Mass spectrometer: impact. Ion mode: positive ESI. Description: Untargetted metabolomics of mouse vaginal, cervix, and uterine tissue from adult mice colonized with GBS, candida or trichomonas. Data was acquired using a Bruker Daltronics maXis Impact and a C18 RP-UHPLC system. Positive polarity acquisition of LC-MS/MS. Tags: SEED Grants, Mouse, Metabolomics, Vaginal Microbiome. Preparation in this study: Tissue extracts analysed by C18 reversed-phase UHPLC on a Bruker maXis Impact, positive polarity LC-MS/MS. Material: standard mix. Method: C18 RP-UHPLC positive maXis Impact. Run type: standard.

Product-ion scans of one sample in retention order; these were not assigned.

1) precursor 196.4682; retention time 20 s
```text
(120.9536 | 9)
(122.9685 | 5)
(130.0632 | 5)
(138.9654 | 9)
(140.9786 | 6)
(156.9748 | 29)
(158.9895 | 10)
(163.9621 | 5)
(168.9748 | 9)
(170.9639 | 13)
(172.9668 | 8)
(174.9836 | 100)
(176.9810 | 15)
(192.9921 | 5)
```

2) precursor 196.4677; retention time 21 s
```text
(84.9607 | 4)
(106.9899 | 4)
(122.9682 | 5)
(125.0010 | 7)
(138.9622 | 11)
(140.9803 | 3)
(152.9494 | 5)
(156.9722 | 30)
(158.9914 | 7)
(163.9626 | 4)
(168.9723 | 6)
(170.9613 | 5)
(172.9675 | 6)
(174.9810 | 100)
(175.9712 | 4)
(176.9790 | 6)
(192.9934 | 10)
```

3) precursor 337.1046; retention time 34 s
```text
(258.9008 | 8)
(260.9188 | 8)
(269.9165 | 11)
(272.8798 | 7)
(276.9078 | 26)
(290.8988 | 18)
(291.9032 | 6)
(294.9182 | 100)
(295.9185 | 17)
(296.9200 | 13)
(297.9059 | 7)
(299.9021 | 11)
(308.9066 | 22)
(312.9272 | 66)
(313.9286 | 15)
(314.9261 | 9)
(317.9367 | 13)
(337.1049 | 14)
```

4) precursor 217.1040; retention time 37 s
```text
(105.0368 | 5)
(107.0593 | 7)
(130.9329 | 5)
(133.0773 | 14)
(158.0831 | 9)
(158.9280 | 6)
(173.1068 | 15)
(176.9363 | 8)
(194.9413 | 8)
(197.0121 | 7)
(198.0974 | 11)
(198.9322 | 7)
(199.0972 | 6)
(200.9476 | 12)
(215.0222 | 10)
(215.0850 | 5)
(215.1280 | 100)
(217.1039 | 15)
```

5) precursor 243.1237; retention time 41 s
```text
(107.0612 | 4)
(124.0863 | 5)
(133.0751 | 3)
(158.0799 | 4)
(161.0699 | 4)
(173.1053 | 7)
(198.1029 | 4)
(201.1007 | 4)
(214.1233 | 5)
(215.1269 | 39)
(216.1126 | 7)
(216.1288 | 7)
(216.9430 | 5)
(221.9250 | 4)
(230.9321 | 7)
(234.9534 | 11)
(239.9353 | 12)
(243.1229 | 100)
```

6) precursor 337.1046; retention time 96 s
```text
(269.9193 | 7)
(272.8832 | 6)
(276.9057 | 31)
(281.8891 | 6)
(290.8946 | 16)
(294.9175 | 100)
(295.9143 | 13)
(296.9145 | 15)
(297.9042 | 7)
(299.9057 | 6)
(308.9063 | 36)
(309.8973 | 7)
(312.9289 | 78)
(313.9289 | 11)
(314.9282 | 14)
(317.9390 | 11)
(326.9156 | 7)
(337.1060 | 22)
```

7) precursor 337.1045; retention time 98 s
```text
(269.9178 | 12)
(276.9062 | 29)
(277.9014 | 5)
(290.8979 | 11)
(291.9038 | 8)
(294.9162 | 100)
(295.9176 | 11)
(296.9144 | 11)
(297.8979 | 6)
(299.9000 | 15)
(306.9041 | 5)
(308.9072 | 28)
(312.9274 | 53)
(313.9300 | 12)
(314.9319 | 7)
(317.9335 | 9)
(332.2244 | 6)
(337.1005 | 21)
```

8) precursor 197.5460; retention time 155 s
```text
(92.0492 | 11)
(93.0561 | 6)
(106.9901 | 5)
(107.0593 | 6)
(108.0441 | 9)
(120.9529 | 6)
(125.0037 | 4)
(138.9647 | 15)
(140.9577 | 4)
(156.0104 | 4)
(156.9713 | 25)
(158.9680 | 12)
(174.9820 | 100)
(176.9790 | 25)
(180.0441 | 23)
(182.0227 | 6)
(192.9828 | 13)
(194.9904 | 13)
```

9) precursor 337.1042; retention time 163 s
```text
(276.9086 | 16)
(277.9031 | 9)
(290.8979 | 18)
(294.9171 | 100)
(295.9166 | 15)
(296.9162 | 24)
(297.9013 | 9)
(300.9142 | 6)
(306.9066 | 8)
(308.9096 | 21)
(309.9091 | 7)
(312.9301 | 74)
(313.9271 | 11)
(314.9265 | 11)
(317.9360 | 11)
(326.9179 | 6)
(331.2160 | 6)
(337.1008 | 19)
```

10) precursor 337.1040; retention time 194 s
```text
(272.8844 | 6)
(276.9062 | 29)
(278.8999 | 5)
(286.9300 | 6)
(290.8984 | 22)
(294.8680 | 6)
(294.9188 | 100)
(295.9177 | 15)
(296.9132 | 12)
(297.8950 | 13)
(299.8998 | 7)
(306.9016 | 8)
(308.9084 | 21)
(312.9282 | 65)
(313.9258 | 15)
(314.9236 | 10)
(317.9385 | 8)
(337.1031 | 9)
```

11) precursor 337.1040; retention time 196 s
```text
(258.9017 | 6)
(276.9086 | 31)
(277.9036 | 10)
(286.9196 | 7)
(290.8961 | 15)
(294.9177 | 100)
(295.9180 | 16)
(296.9158 | 21)
(297.8981 | 11)
(299.8900 | 9)
(302.8955 | 9)
(308.9064 | 24)
(312.9277 | 63)
(313.9274 | 14)
(314.9257 | 15)
(317.9351 | 14)
(331.2186 | 8)
(337.1012 | 22)
```

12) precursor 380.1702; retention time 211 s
```text
(174.0928 | 2)
(175.0964 | 2)
(191.0936 | 31)
(192.0970 | 3)
(206.0807 | 2)
(206.1163 | 100)
(207.1194 | 11)
(290.9018 | 3)
(308.9045 | 5)
(313.2051 | 2)
(320.1512 | 3)
(331.2151 | 6)
(354.8934 | 2)
```

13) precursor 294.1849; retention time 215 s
```text
(115.0536 | 10)
(153.0694 | 7)
(158.9286 | 8)
(176.9391 | 10)
(191.0832 | 24)
(203.0842 | 8)
(205.1013 | 31)
(206.1048 | 8)
(215.0850 | 41)
(216.0920 | 100)
(217.0954 | 17)
(229.0997 | 8)
(231.1158 | 48)
(232.1220 | 6)
(250.9367 | 10)
(260.9177 | 6)
(269.9204 | 9)
(276.1743 | 34)
```

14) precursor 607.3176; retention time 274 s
```text
(117.0692 | 2)
(233.1321 | 12)
(234.1342 | 2)
(278.1895 | 100)
(279.1927 | 22)
(280.1944 | 2)
```

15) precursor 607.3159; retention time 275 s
```text
(105.0695 | 2)
(117.0697 | 2)
(233.1319 | 14)
(234.1355 | 3)
(278.1898 | 100)
(279.1932 | 23)
(280.1966 | 2)
```

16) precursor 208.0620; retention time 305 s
```text
(70.9809 | 7)
(84.9600 | 40)
(102.9708 | 9)
(122.9714 | 6)
(138.9639 | 19)
(156.9741 | 26)
(166.9607 | 4)
(170.9655 | 6)
(172.9652 | 5)
(174.9843 | 100)
(175.9830 | 5)
(176.9835 | 5)
(184.1121 | 46)
(184.9709 | 34)
(185.1151 | 4)
(192.9968 | 5)
(200.9454 | 5)
```

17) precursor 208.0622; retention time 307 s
```text
(84.9604 | 27)
(120.9528 | 6)
(122.9703 | 5)
(138.9621 | 15)
(156.9747 | 22)
(158.9888 | 6)
(161.9601 | 5)
(170.9651 | 8)
(174.9846 | 100)
(176.9815 | 6)
(184.1107 | 23)
(184.9680 | 42)
(186.9660 | 5)
(192.9975 | 7)
(194.9079 | 7)
(200.9463 | 6)
```

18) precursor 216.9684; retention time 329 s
```text
(56.9680 | 3)
(84.9958 | 4)
(103.0069 | 9)
(121.0172 | 10)
(139.0286 | 5)
(156.0803 | 5)
(183.1048 | 2)
(184.1112 | 100)
(185.1159 | 14)
(190.0471 | 5)
(196.1121 | 5)
(204.0639 | 3)
(212.1062 | 96)
(213.1104 | 13)
(215.0206 | 2)
```

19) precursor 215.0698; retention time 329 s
```text
(56.9668 | 2)
(84.9964 | 4)
(103.0059 | 8)
(121.0161 | 8)
(139.0272 | 4)
(156.0789 | 6)
(184.1118 | 100)
(185.1143 | 9)
(193.9457 | 3)
(196.1099 | 5)
(212.1063 | 94)
(213.1080 | 10)
```

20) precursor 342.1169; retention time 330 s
```text
(184.1132 | 4)
(212.1055 | 10)
(268.0956 | 100)
(269.0999 | 19)
(286.1060 | 7)
(298.0750 | 8)
(305.0813 | 5)
(314.0857 | 18)
(316.0847 | 18)
(317.0861 | 4)
(319.0956 | 6)
(328.1016 | 19)
(333.1145 | 5)
(334.0959 | 38)
(335.1003 | 7)
(342.1175 | 15)
```

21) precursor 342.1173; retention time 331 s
```text
(184.1121 | 6)
(212.1045 | 10)
(268.0960 | 100)
(269.0992 | 19)
(270.1048 | 3)
(286.1089 | 9)
(292.0862 | 6)
(298.0715 | 5)
(310.0963 | 6)
(314.0864 | 17)
(316.0861 | 30)
(317.0908 | 5)
(319.0932 | 5)
(328.1024 | 18)
(333.1130 | 6)
(334.0957 | 37)
(335.0976 | 10)
(342.1150 | 10)
```

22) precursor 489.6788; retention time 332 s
```text
(268.0956 | 26)
(269.1003 | 5)
(305.0829 | 3)
(314.0858 | 20)
(316.0851 | 4)
(319.0984 | 11)
(328.1016 | 41)
(329.1042 | 4)
(333.1129 | 32)
(334.0991 | 9)
(335.1031 | 2)
(342.1175 | 100)
(343.1191 | 10)
(378.0826 | 3)
(388.1063 | 8)
(428.8542 | 3)
(446.8620 | 3)
(489.6793 | 9)
```

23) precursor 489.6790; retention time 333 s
```text
(268.0965 | 26)
(269.0999 | 5)
(305.0821 | 3)
(314.0863 | 20)
(316.0848 | 4)
(319.0977 | 10)
(328.1018 | 43)
(329.1053 | 5)
(333.1133 | 34)
(334.0986 | 8)
(342.1177 | 100)
(343.1208 | 12)
(344.1138 | 3)
(388.1065 | 7)
(489.6792 | 10)
```

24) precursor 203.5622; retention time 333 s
```text
(56.9673 | 2)
(84.9962 | 4)
(103.0061 | 6)
(121.0179 | 7)
(139.0277 | 3)
(154.0665 | 3)
(156.0797 | 6)
(168.0786 | 4)
(174.9849 | 2)
(182.0965 | 3)
(184.1115 | 100)
(185.1144 | 8)
(196.1128 | 5)
(200.9453 | 3)
```

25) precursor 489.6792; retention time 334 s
```text
(268.0966 | 39)
(269.0994 | 7)
(286.1075 | 3)
(305.0826 | 5)
(314.0868 | 27)
(315.0901 | 3)
(316.0849 | 6)
(319.0981 | 12)
(328.1021 | 53)
(329.1043 | 6)
(333.1135 | 32)
(334.0974 | 11)
(342.1178 | 100)
(343.1202 | 11)
(344.1155 | 3)
(378.0861 | 3)
(388.1066 | 10)
(489.6791 | 7)
```

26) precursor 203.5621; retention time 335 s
```text
(56.9681 | 3)
(84.9963 | 3)
(103.0077 | 9)
(121.0164 | 3)
(154.9583 | 2)
(156.0817 | 8)
(184.1117 | 100)
(185.1147 | 9)
(193.9486 | 3)
```

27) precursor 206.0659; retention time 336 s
```text
(82.9806 | 6)
(84.9603 | 31)
(102.9704 | 6)
(103.0050 | 7)
(120.9546 | 8)
(121.0170 | 6)
(138.9633 | 8)
(156.0774 | 6)
(156.9759 | 19)
(158.9913 | 6)
(163.9667 | 6)
(174.9840 | 46)
(182.0983 | 5)
(184.1108 | 100)
(184.9690 | 16)
(185.1166 | 13)
(192.9960 | 5)
(200.9465 | 5)
```

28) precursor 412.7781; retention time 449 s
```text
(86.0965 | 18)
(163.0165 | 28)
(184.0731 | 28)
(198.9680 | 16)
(216.9776 | 17)
(258.0403 | 15)
(264.2680 | 24)
(319.1949 | 24)
(337.2053 | 100)
(338.2086 | 27)
(339.2205 | 21)
(355.2162 | 17)
(359.2436 | 20)
(362.2570 | 29)
(362.7622 | 18)
(365.2365 | 15)
(371.2675 | 51)
(371.7687 | 21)
```

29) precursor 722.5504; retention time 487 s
```text
(86.0977 | 10)
(93.0704 | 3)
(146.9815 | 22)
(184.0729 | 28)
(203.1800 | 5)
(361.2741 | 24)
(362.2750 | 7)
(364.2612 | 5)
(502.4993 | 6)
(520.5105 | 8)
(542.4906 | 94)
(543.4945 | 22)
(544.4922 | 3)
(583.5067 | 4)
(666.4844 | 100)
(667.4862 | 27)
(668.4931 | 6)
(722.5466 | 6)
```

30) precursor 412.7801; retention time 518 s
```text
(86.0975 | 7)
(125.0001 | 9)
(162.9450 | 6)
(163.0146 | 26)
(198.9706 | 13)
(216.9798 | 9)
(264.2644 | 10)
(319.1944 | 12)
(337.2033 | 100)
(338.2068 | 14)
(339.2202 | 20)
(355.2148 | 9)
(357.2292 | 7)
(362.7642 | 5)
(371.2734 | 9)
(371.7671 | 6)
(372.2634 | 6)
(380.2665 | 7)
```

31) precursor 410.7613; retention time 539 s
```text
(86.0973 | 15)
(98.9836 | 5)
(124.9993 | 15)
(163.0165 | 27)
(181.0259 | 8)
(184.0718 | 11)
(216.9759 | 7)
(229.0753 | 6)
(331.2163 | 12)
(337.1995 | 6)
(339.2149 | 5)
(343.1944 | 100)
(344.1990 | 25)
(361.2062 | 76)
(362.2079 | 14)
```

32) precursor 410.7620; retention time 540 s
```text
(86.0972 | 21)
(124.9992 | 22)
(163.0144 | 23)
(181.0244 | 11)
(184.0740 | 13)
(216.9749 | 6)
(331.2235 | 9)
(337.2054 | 7)
(343.1945 | 100)
(344.1970 | 22)
(361.2042 | 74)
(362.2085 | 19)
```

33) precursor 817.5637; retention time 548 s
```text
(86.0975 | 10)
(146.9815 | 57)
(184.0726 | 100)
(185.0774 | 13)
(621.4875 | 28)
(622.4866 | 13)
(647.5024 | 29)
(648.5044 | 13)
(673.5196 | 13)
(745.4791 | 27)
(746.4826 | 24)
(759.5304 | 10)
(771.4982 | 29)
(772.4954 | 18)
(804.5539 | 61)
(805.5555 | 22)
(814.5502 | 12)
(815.5475 | 11)
```

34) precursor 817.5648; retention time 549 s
```text
(86.0970 | 10)
(146.9815 | 62)
(184.0727 | 100)
(185.0755 | 11)
(599.5025 | 11)
(621.4836 | 40)
(622.4893 | 13)
(647.4993 | 27)
(648.5037 | 11)
(673.5198 | 9)
(745.4782 | 30)
(746.4806 | 16)
(754.5382 | 10)
(771.4973 | 36)
(772.4940 | 18)
(804.5510 | 56)
(805.5570 | 26)
(814.5348 | 16)
```

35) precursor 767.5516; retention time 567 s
```text
(86.0973 | 12)
(146.9814 | 48)
(184.0727 | 100)
(195.0025 | 6)
(341.3040 | 10)
(575.5032 | 8)
(597.4866 | 12)
(627.5341 | 47)
(628.5389 | 18)
(695.4709 | 10)
(696.4729 | 5)
(707.4973 | 8)
(709.5171 | 11)
(710.5134 | 6)
(721.4767 | 14)
(754.5396 | 28)
(755.5430 | 11)
(758.5773 | 6)
```

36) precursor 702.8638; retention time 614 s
```text
(90.9748 | 8)
(158.9641 | 21)
(184.0731 | 7)
(226.9508 | 100)
(294.9372 | 7)
(362.9226 | 13)
(430.9180 | 5)
```

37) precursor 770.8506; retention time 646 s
```text
(90.9768 | 5)
(158.9642 | 16)
(184.0732 | 3)
(226.9510 | 100)
(227.9541 | 5)
(265.9585 | 4)
(294.9378 | 7)
(362.9261 | 21)
(430.9166 | 6)
(498.9070 | 2)
```

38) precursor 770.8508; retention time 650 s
```text
(90.9765 | 5)
(158.9648 | 16)
(184.0714 | 4)
(226.9502 | 100)
(227.9557 | 7)
(228.9544 | 3)
(265.9616 | 9)
(294.9372 | 9)
(362.9254 | 22)
(430.9172 | 15)
(498.9017 | 3)
```

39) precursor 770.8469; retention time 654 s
```text
(90.9765 | 5)
(158.9632 | 16)
(226.9504 | 100)
(227.9539 | 5)
(265.9551 | 3)
(294.9362 | 5)
(362.9260 | 22)
(430.9140 | 10)
```

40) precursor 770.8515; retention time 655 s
```text
(90.9756 | 4)
(158.9638 | 16)
(184.0712 | 3)
(226.9500 | 100)
(227.9515 | 5)
(265.9640 | 5)
(294.9359 | 4)
(362.9252 | 21)
(363.9313 | 3)
(430.9160 | 11)
(498.9003 | 4)
```

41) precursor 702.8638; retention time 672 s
```text
(90.9752 | 8)
(158.9641 | 24)
(226.9507 | 100)
(227.9543 | 3)
(265.9591 | 4)
(294.9348 | 4)
(362.9237 | 18)
(430.9118 | 4)
```

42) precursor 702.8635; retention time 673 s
```text
(90.9768 | 10)
(129.9858 | 3)
(158.9631 | 24)
(226.9507 | 100)
(228.9542 | 2)
(265.9613 | 2)
(294.9384 | 6)
(362.9265 | 15)
(430.9164 | 5)
```

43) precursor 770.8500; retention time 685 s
```text
(90.9773 | 5)
(158.9641 | 22)
(226.9506 | 100)
(227.9550 | 8)
(265.9623 | 9)
(294.9397 | 11)
(362.9271 | 32)
(430.9137 | 11)
(498.9046 | 3)
```

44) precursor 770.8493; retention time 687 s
```text
(90.9774 | 4)
(158.9641 | 18)
(184.0721 | 5)
(226.9511 | 100)
(227.9566 | 4)
(265.9618 | 5)
(294.9371 | 7)
(362.9269 | 21)
(430.9111 | 12)
```

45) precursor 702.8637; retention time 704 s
```text
(90.9765 | 7)
(158.9632 | 22)
(226.9502 | 100)
(227.9555 | 4)
(265.9598 | 4)
(294.9360 | 5)
(362.9247 | 14)
(430.9110 | 5)
```

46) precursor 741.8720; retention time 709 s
```text
(90.9758 | 13)
(129.9872 | 23)
(158.9630 | 22)
(197.9746 | 10)
(200.9625 | 4)
(226.9503 | 73)
(227.9542 | 6)
(265.9610 | 100)
(266.9655 | 4)
(333.9452 | 5)
(362.9317 | 4)
(401.9405 | 10)
(469.9268 | 5)
```

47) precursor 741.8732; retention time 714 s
```text
(90.9757 | 8)
(129.9875 | 13)
(158.9636 | 22)
(197.9746 | 16)
(226.9494 | 87)
(265.9609 | 100)
(266.9646 | 11)
(333.9485 | 7)
(362.9266 | 9)
(401.9356 | 17)
(430.9108 | 9)
(469.9208 | 5)
```

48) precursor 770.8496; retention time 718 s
```text
(90.9743 | 4)
(158.9644 | 17)
(184.0714 | 2)
(226.9508 | 100)
(227.9531 | 3)
(265.9598 | 4)
(294.9392 | 6)
(362.9261 | 26)
(430.9102 | 13)
(498.9005 | 2)
```

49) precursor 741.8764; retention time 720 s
```text
(90.9720 | 9)
(129.9872 | 31)
(158.9626 | 18)
(197.9756 | 17)
(226.9499 | 97)
(265.9618 | 100)
(333.9430 | 6)
(352.8393 | 6)
(362.9273 | 10)
(401.9341 | 23)
(403.9420 | 5)
(603.5367 | 7)
```

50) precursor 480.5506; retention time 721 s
```text
(478.5217 | 5)
(480.5495 | 100)
```

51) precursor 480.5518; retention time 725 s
```text
(480.5495 | 100)
```

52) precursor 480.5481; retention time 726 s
```text
(90.9769 | 4)
(480.5501 | 100)
```

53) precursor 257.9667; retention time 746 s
```text
(84.9606 | 14)
(158.9275 | 16)
(176.9375 | 14)
(186.9233 | 3)
(194.9465 | 16)
(198.9315 | 8)
(212.9196 | 3)
(214.9188 | 3)
(216.9405 | 15)
(230.9335 | 6)
(234.9512 | 100)
(235.9492 | 12)
(236.9473 | 15)
(248.9379 | 4)
(250.9352 | 4)
(252.9605 | 38)
(253.9626 | 5)
(254.9574 | 6)
```
